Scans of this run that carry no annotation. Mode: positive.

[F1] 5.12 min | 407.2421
strong (>30%): 405.2272 407.2427
medium (5-30%): 95.0864 105.0343 149.0587 163.0300 237.1029 243.0623 245.0715 263.0854 309.0923 369.1964 387.2098 391.3337
weak (<5%): 107.0862 281.0919 347.1569 405.3132

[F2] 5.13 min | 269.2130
strong (>30%): 267.1580
medium (5-30%): 93.0706 95.0861 105.0365 121.1010 131.0860 133.1028 149.0616 159.1204 179.0038 197.0109 201.0827 205.0998 215.0235 217.0772 219.0911 237.1019 249.1478

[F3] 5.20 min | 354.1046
strong (>30%): 105.0345 107.0856 215.0228 352.2211 354.1035
medium (5-30%): 81.0704 121.0998 177.1301 195.0129 197.0124 243.0543 245.0704 249.0997 263.0833 285.0693 303.1151 351.2122 352.1876

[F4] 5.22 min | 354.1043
strong (>30%): 95.0869 197.0126 215.0253 352.2196 354.1045
medium (5-30%): 79.0542 93.0704 105.0700 121.1015 125.0982 179.0017 204.0192 231.0922 245.0712 351.2064 351.3008 352.1914 352.3026

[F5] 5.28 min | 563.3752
strong (>30%): 563.3755
medium (5-30%): 561.3392
weak (<5%): 125.0975 180.1031 189.1138 227.1282 233.0790 245.1329 261.1107 267.1571 277.1815 323.1852 351.1862 363.2168 447.2683 560.2874 560.3326

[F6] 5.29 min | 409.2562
strong (>30%): 407.2408 409.2564
medium (5-30%): 149.0254 333.1711 351.1824 387.1684 407.2850
weak (<5%): 107.0878 133.1001 224.1676 227.0608 245.0686 257.0677 349.1696 365.1673 389.3169 391.2979 407.3312

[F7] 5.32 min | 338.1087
strong (>30%): 180.1030 242.0704 319.2768
medium (5-30%): 105.0358 123.0936 133.1048 138.0938 149.0979 168.1374 181.1076 206.0520 215.0262 224.0596 240.0540 320.2775 331.1348 336.2252 338.1102

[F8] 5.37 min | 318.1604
strong (>30%): 180.1023 224.0598 242.0706
medium (5-30%): 121.0885 138.0913 149.0607 181.1065 206.0495
weak (<5%): 120.0813 126.0906 150.0639 162.0934 176.9985 207.0535 225.0609 240.0539 243.0752 258.0634

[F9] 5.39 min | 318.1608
strong (>30%): 180.1028 224.0604 242.0708
medium (5-30%): 121.0881 126.0907 138.0921 149.0601 150.0649 176.9986 181.1060 206.0498 243.0746
weak (<5%): 105.0329 120.0830 137.0583 222.0467 225.0636 240.0576

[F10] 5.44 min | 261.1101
strong (>30%): 261.1101
medium (5-30%): 91.0539 93.0701 95.0851 105.0355 107.0853 119.0861 131.0030 137.0653 163.1100 189.0449 199.0660 211.0557 215.0211 215.0599 217.0371 217.0776

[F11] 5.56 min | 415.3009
strong (>30%): 415.3007
medium (5-30%): 335.1915 353.1966 371.2132 413.2873
weak (<5%): 95.0860 105.0342 119.0848 121.0999 133.1007 161.1322 245.0694 263.0814 373.2260 381.3179 389.2199 412.2816 413.2436

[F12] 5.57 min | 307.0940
strong (>30%): 134.0961 307.0919
medium (5-30%): 93.0699 107.0855 108.0806 109.1012 117.0677 123.0812 135.1016 148.0769 149.0136 151.1101 186.1280 217.0759 245.0679 263.0793 273.1010 291.1936

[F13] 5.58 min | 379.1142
strong (>30%): 379.1137
medium (5-30%): 377.2291 377.3153
weak (<5%): 81.0718 83.0491 95.0850 125.0929 131.0839 133.0996 137.0948 143.0863 149.0595 233.0867 245.0689 247.0833 257.0735 259.0830 377.1932

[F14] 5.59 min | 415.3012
strong (>30%): 415.3020
medium (5-30%): 335.1895 353.1965 371.2101 413.2679
weak (<5%): 95.0870 109.1033 133.1014 147.0444 159.1165 191.0690 247.0870 317.1758 354.2029 369.1925 372.2138 397.2675 413.1871

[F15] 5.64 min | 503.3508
strong (>30%): 503.3513
medium (5-30%): 261.1101 501.2851 501.3340
weak (<5%): 180.0988 233.0788 262.1122 265.1385 267.1539 399.1464 417.1601 435.1753 444.3096 500.1821 500.2411 500.3006 500.3952 501.2040

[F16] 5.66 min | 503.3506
strong (>30%): 503.3517
medium (5-30%): 501.2807 501.3338
weak (<5%): 107.0847 233.0757 247.0835 261.1076 262.1122 267.1562 301.0972 317.1732 399.1486 417.1620 435.1670 444.3090 487.3319 500.1848 500.3133

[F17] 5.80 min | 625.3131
strong (>30%): 622.0226 625.3134
medium (5-30%): 211.0930 437.2097 438.2137 477.9843 540.0015 623.0253
weak (<5%): 227.1257 331.9509 335.2180 393.9677 415.9672 455.9807 475.9882 541.0039 558.0106 623.3292

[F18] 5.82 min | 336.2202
strong (>30%): 336.2200
medium (5-30%): 81.0692 95.0856 149.0578 195.1011 197.0129 199.0647 215.0227 229.0760 231.0853 233.0660 245.0695 247.0836 259.0805 261.1003 276.2312 294.2393 334.2045

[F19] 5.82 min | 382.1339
strong (>30%): 213.0373 379.3279 382.1323
medium (5-30%): 119.0847 123.1167 147.1160 195.0034 215.0213 243.0936 247.0823 259.0935 293.2100 335.1430 355.1774 371.2064 379.2780 380.2394 380.3298

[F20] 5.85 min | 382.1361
strong (>30%): 213.0365 382.1322
medium (5-30%): 81.0678 121.0280 195.0065 214.0376 215.0195 247.0835 259.0889 259.1664 293.2047 335.1440 355.1828 379.2460 379.2825 379.3291 380.2770 380.3322

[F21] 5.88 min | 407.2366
strong (>30%): 209.0774 405.2231 407.2364
medium (5-30%): 112.0759 135.0061 135.1170 172.9440 196.9486 201.1472 214.9612 232.9710 247.0829 265.1050 347.1480 365.1609 367.1725 369.1935 405.2542

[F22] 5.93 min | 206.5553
strong (>30%): 105.0337 178.9994 197.0103
medium (5-30%): 77.0380 95.0481 106.0382 160.9895 198.0133
weak (<5%): 56.9636 84.9588 98.9841 116.9999 165.9910 174.9815 179.0514 180.0025 184.0045 199.0419

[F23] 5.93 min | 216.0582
strong (>30%): 105.0332 179.0004 197.0105
medium (5-30%): 77.0378 95.0482 106.0377 117.0012 160.9905
weak (<5%): 56.9651 147.9808 161.9918 165.9935 180.0032 184.0034 198.0139 202.0134

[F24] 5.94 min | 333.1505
strong (>30%): 105.0326 149.0583
medium (5-30%): 150.0618 179.0001 197.0105 215.0207
weak (<5%): 77.0380 95.0480 106.0358 160.9899 198.0134 216.0237 267.0514 285.0614

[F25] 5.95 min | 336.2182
strong (>30%): 105.0326 149.0585 179.0002 197.0106 215.0204
medium (5-30%): 95.0481 106.0357 150.0617 160.9898 267.0509 285.0621
weak (<5%): 77.0379 151.0637 180.0039 198.0141 216.0244 233.0306 249.0419

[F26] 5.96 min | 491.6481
strong (>30%): 105.0322 149.0581 334.0922 475.0996
medium (5-30%): 150.0614 178.9999 197.0100 215.0202 267.0507 285.0610 335.0949 371.0753 389.0855 476.1027
weak (<5%): 106.0355 273.0741 345.0602 372.0789

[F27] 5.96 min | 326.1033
strong (>30%): 105.0322 149.0579
medium (5-30%): 106.0351 150.0619 181.0314 199.0436 207.0467 225.0575
weak (<5%): 77.0376 95.0479 163.0213 182.0362 200.0462 201.0399 226.0601 251.0737 269.0825 303.0658

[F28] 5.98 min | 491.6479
strong (>30%): 105.0321 149.0579 334.0919 475.0989
medium (5-30%): 150.0613 178.9994 197.0096 215.0199 267.0504 285.0606 335.0945 371.0750 389.0850 476.1024
weak (<5%): 106.0355 273.0741 345.0593 372.0779

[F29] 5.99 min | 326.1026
strong (>30%): 105.0323 149.0579
medium (5-30%): 106.0352 150.0605 181.0325 199.0426 225.0572
weak (<5%): 77.0368 95.0486 163.0228 200.0455 201.0413 207.0472 226.0605 251.0728 269.0824 303.0692 304.0671

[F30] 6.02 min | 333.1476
strong (>30%): 105.0323 149.0580
medium (5-30%): 150.0613 178.9997 197.0101 215.0203
weak (<5%): 77.0379 95.0479 106.0359 160.9893 267.0503 285.0609

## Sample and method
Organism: Homo sapiens
MS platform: impact
Run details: material: feces; clinical group: healthy; extract: methanol-water (1:1); method: C18 reverse phase, positive ESI, Bruker Maxis Impact
Data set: SEED Grants - - Fecal
Keywords: GNPS, SEED Grants, Metabolomics, Fecal
MassIVE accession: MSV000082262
